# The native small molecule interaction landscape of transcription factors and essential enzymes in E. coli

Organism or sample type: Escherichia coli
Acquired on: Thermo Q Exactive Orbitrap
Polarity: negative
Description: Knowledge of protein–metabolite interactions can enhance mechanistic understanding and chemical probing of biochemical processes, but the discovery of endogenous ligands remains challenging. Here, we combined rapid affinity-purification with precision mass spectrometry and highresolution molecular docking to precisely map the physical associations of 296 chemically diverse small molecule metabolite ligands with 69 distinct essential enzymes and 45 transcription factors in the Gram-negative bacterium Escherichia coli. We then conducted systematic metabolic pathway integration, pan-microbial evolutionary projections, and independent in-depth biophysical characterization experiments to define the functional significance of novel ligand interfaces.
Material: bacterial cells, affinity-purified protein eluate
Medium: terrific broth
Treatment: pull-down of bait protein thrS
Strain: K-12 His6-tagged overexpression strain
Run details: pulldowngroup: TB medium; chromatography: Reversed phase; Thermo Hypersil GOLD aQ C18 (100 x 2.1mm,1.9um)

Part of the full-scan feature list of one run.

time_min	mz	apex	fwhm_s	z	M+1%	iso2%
0.89	134.893	3.9e7	10	-	-	-
0.89	136.891	1.4e7	10	-	-	-
0.89	135.893	4.4e6	10	-	-	-
0.89	197.807	2.7e6	7	-	-	-
0.89	132.899	2.0e6	10	-	-	-
0.89	137.891	1.5e6	8	-	-	-
0.89	199.804	1.3e6	6	-	-	-
0.89	186.076	8.9e5	8	1	9	-
0.89	162.841	4.6e5	4	-	-	-
0.89	159.029	4.5e5	7	-	-	-
0.89	163.839	4.2e5	4	-	-	-
0.89	138.889	4.0e5	7	-	-	-
0.89	223.082	3.8e5	5	-	-	-
0.89	169.833	3.5e5	5	-	-	-
0.89	168.066	2.9e5	8	-	-	-
0.89	349.127	2.5e5	4	-	-	-
0.89	313.069	2.0e5	4	-	-	-
0.89	177.076	1.8e5	18	-	-	-
0.89	124.075	1.5e5	6	-	-	-
0.91	154.927	1.5e6	6	-	-	-
0.91	115.002	1.3e6	7	-	-	-
0.91	149.044	1.2e6	6	1	5	-
0.91	156.029	9.6e5	7	-	-	-
0.91	133.013	6.7e5	5	-	-	-
0.91	163.060	5.8e5	7	-	-	-
0.91	177.022	5.4e5	6	-	-	-
0.91	179.055	5.1e5	5	-	-	-
0.91	147.029	5.1e5	6	-	-	-
0.91	156.924	4.9e5	6	-	-	-
0.91	132.945	4.7e5	5	-	-	-
0.91	237.097	4.5e5	6	-	-	-
0.91	193.071	4.1e5	6	-	-	-
0.91	197.012	4.1e5	5	-	-	-
0.91	152.985	3.6e5	5	-	-	-
0.91	173.044	3.3e5	7	-	-	-
0.91	275.090	3.1e5	5	-	-	-
0.91	272.842	3.0e5	5	-	-	-
0.91	330.801	3.0e5	5	-	-	-
0.91	239.032	2.8e5	6	-	-	-
0.91	201.801	2.7e5	6	-	-	-
0.91	189.039	2.6e5	5	-	-	-
0.91	205.071	2.5e5	7	-	-	-
0.91	203.055	2.5e5	6	-	-	-
0.91	235.082	2.4e5	6	-	-	-
0.91	281.124	2.4e5	6	-	-	-
0.91	177.039	2.2e5	5	-	-	-
0.91	267.108	1.9e5	5	-	-	-
0.91	201.040	1.9e5	5	-	-	-
0.91	191.055	1.9e5	5	-	-	-
0.91	193.017	1.8e5	4	-	-	-
0.91	187.060	1.7e5	6	-	-	-
0.91	185.045	1.6e5	5	-	-	-
0.91	163.024	1.5e5	5	-	-	-
0.91	279.108	1.5e5	6	-	-	-
0.93	145.049	9.3e5	7	-	-	-
0.93	119.034	4.6e5	7	-	-	-
0.93	117.018	4.3e5	7	-	-	-
0.93	131.034	4.0e5	7	-	-	-
0.95	148.951	1.4e7	8	-	-	-
0.95	142.050	6.5e6	10	1	7	-
0.95	268.801	2.6e6	4	-	-	-
0.95	200.092	2.3e6	7	1	11	-
0.95	195.810	2.1e6	7	-	-	-
0.95	152.883	1.9e6	5	-	-	-
0.95	150.885	1.9e6	5	-	-	-
0.95	270.798	1.6e6	4	-	-	-
0.95	266.804	1.5e6	4	-	-	-
0.95	250.835	1.2e6	4	-	-	-
0.95	160.841	1.0e6	6	-	-	-
0.95	162.838	9.8e5	6	-	-	-
0.95	210.842	9.5e5	4	-	-	-
0.95	248.837	8.9e5	4	-	-	-
0.95	132.919	8.7e5	5	-	-	-
0.95	212.886	7.7e5	6	-	-	-
0.95	208.845	7.2e5	4	-	-	-
0.95	150.947	6.5e5	7	-	-	-
0.95	154.880	6.4e5	4	-	-	-
0.95	214.883	6.1e5	5	-	-	-
0.95	252.832	6.0e5	4	-	-	-
0.95	136.862	5.8e5	7	-	-	-
0.95	134.916	5.4e5	5	-	-	-
0.95	272.795	5.3e5	4	-	-	-
0.95	212.839	4.8e5	4	-	-	-
0.95	328.756	4.3e5	4	-	-	-
0.95	187.097	4.2e5	11	-	-	-
0.95	207.087	3.9e5	8	-	-	-
0.95	171.065	3.3e5	8	-	-	-
0.95	159.065	3.0e5	12	-	-	-
0.95	129.018	2.8e5	10	-	-	-
0.95	173.081	2.3e5	8	-	-	-
0.95	110.035	2.1e5	7	-	-	-
0.95	156.102	1.9e5	6	-	-	-
0.97	144.964	3.4e6	5	-	-	-
0.97	132.867	1.8e6	8	-	-	-
0.97	233.103	1.7e6	6	1	10	-
0.97	214.108	1.3e6	6	-	-	-
0.97	198.892	1.2e6	6	-	-	-
0.97	170.081	8.6e5	7	-	-	-
0.97	126.904	8.1e5	10	-	-	-
0.97	126.091	2.9e5	6	-	-	-
0.97	152.034	2.5e5	6	-	-	-
0.97	215.092	2.1e5	5	-	-	-
0.97	176.909	2.0e5	4	-	-	-
0.97	131.070	1.9e5	8	-	-	-
0.97	117.054	1.8e5	8	-	-	-
0.97	168.029	1.7e5	5	-	-	-
0.97	228.124	1.7e5	6	-	-	-
0.97	251.113	1.5e5	7	-	-	-
0.99	245.925	2.1e6	6	-	-	-
0.99	205.932	1.8e6	6	-	-	-
0.99	180.925	1.7e6	6	-	-	-
0.99	286.890	1.6e6	7	-	-	-
0.99	311.897	1.5e6	6	-	-	-
0.99	270.931	1.3e6	6	-	-	-
0.99	263.891	1.0e6	5	-	-	-
0.99	246.898	9.3e5	7	-	-	-
0.99	310.924	8.7e5	5	-	-	-
0.99	304.856	8.2e5	5	-	-	-
0.99	123.901	8.1e5	8	-	-	-
0.99	238.884	8.0e5	5	-	-	-
0.99	220.918	7.5e5	6	-	-	-
0.99	208.920	7.3e5	6	-	-	-
0.99	247.922	6.8e5	5	-	-	-
0.99	314.885	6.4e5	6	-	-	-
0.99	273.920	6.2e5	5	-	-	-
0.99	248.913	6.0e5	5	-	-	-
0.99	354.877	5.7e5	6	-	-	-
0.99	207.929	5.6e5	5	-	-	-
0.99	182.922	5.4e5	6	-	-	-
0.99	288.887	5.2e5	7	-	-	-
0.99	313.894	5.1e5	5	-	-	-
0.99	353.886	4.2e5	5	-	-	-
0.99	253.071	3.8e5	7	-	-	-
0.99	140.932	3.2e5	6	-	-	-
0.99	158.943	3.0e5	5	-	-	-
0.99	248.895	3.0e5	5	-	-	-
0.99	125.899	2.8e5	6	-	-	-
0.99	222.915	2.8e5	5	-	-	-
0.99	277.129	1.8e5	5	-	-	-
1.01	107.007	2.9e6	7	-	-	-
1.01	277.972	1.8e6	7	-	-	-
1.01	317.964	1.5e6	8	-	-	-
1.01	351.889	1.3e6	6	-	-	-
1.01	280.960	1.3e6	7	-	-	-
1.01	352.862	1.2e6	7	-	-	-
1.01	416.888	8.7e5	5	-	-	-
1.01	417.861	8.4e5	7	-	-	-
1.01	376.896	8.0e5	5	-	-	-
1.01	121.028	7.3e5	13	-	-	-
1.01	147.973	6.6e5	12	-	-	-
1.01	229.976	6.0e5	10	-	-	-
1.01	109.996	5.9e5	9	-	-	-
1.01	498.818	5.6e5	21	-	-	-
1.01	382.963	5.3e5	5	-	-	-
1.01	523.825	4.8e5	8	-	-	-
1.01	448.935	4.8e5	5	-	-	-
1.01	457.853	4.3e5	9	-	-	-
1.01	354.859	4.2e5	20	-	-	-
1.01	563.817	3.9e5	5	-	-	-
1.01	451.923	3.8e5	6	-	-	-
1.01	118.950	3.8e5	7	-	-	-
1.01	283.949	3.7e5	9	-	-	-
1.01	419.877	3.6e5	5	-	-	-
1.01	294.976	3.5e5	5	-	-	-
1.01	385.952	3.5e5	6	-	-	-
1.01	212.000	3.4e5	6	-	-	-
1.01	669.782	3.2e5	5	-	-	-
1.01	418.885	2.5e5	5	-	-	-
1.01	151.039	1.8e5	9	-	-	-
1.01	152.977	1.6e5	6	-	-	-
1.01	125.898	1.5e5	7	-	-	-
1.03	252.965	4.5e6	9	-	-	-
1.03	212.972	3.3e6	9	-	-	-
1.03	215.961	1.8e6	12	-	-	-
1.03	383.936	1.7e6	8	-	-	-
1.03	423.929	1.6e6	7	-	-	-
1.03	426.917	1.0e6	8	-	-	-
1.03	489.900	8.8e5	8	-	-	-
1.03	386.924	8.6e5	8	-	-	-
1.03	320.953	7.5e5	9	-	-	-
1.03	492.889	7.1e5	9	-	-	-
1.03	392.854	7.1e5	21	-	-	-
1.03	529.893	6.6e5	7	-	-	-
1.03	564.790	6.6e5	8	-	-	-
1.03	458.826	6.1e5	21	-	-	-
1.03	670.755	5.3e5	17	-	-	-
1.03	488.928	4.8e5	6	-	-	-
1.03	595.865	4.8e5	7	-	-	-
1.03	182.988	4.7e5	14	-	-	-
1.03	776.717	4.6e5	8	-	-	-
1.03	988.645	4.6e5	15	-	-	-
1.03	710.747	4.5e5	13	-	-	-
1.03	735.754	4.1e5	7	-	-	-
1.03	491.916	4.0e5	5	-	-	-
1.03	463.921	3.7e5	8	-	-	-
1.03	629.790	3.6e5	10	-	-	-
1.03	816.712	3.5e5	5	-	-	-
1.03	554.899	3.0e5	5	-	-	-
1.03	841.717	3.0e5	6	-	-	-
1.03	429.905	2.9e5	10	-	-	-
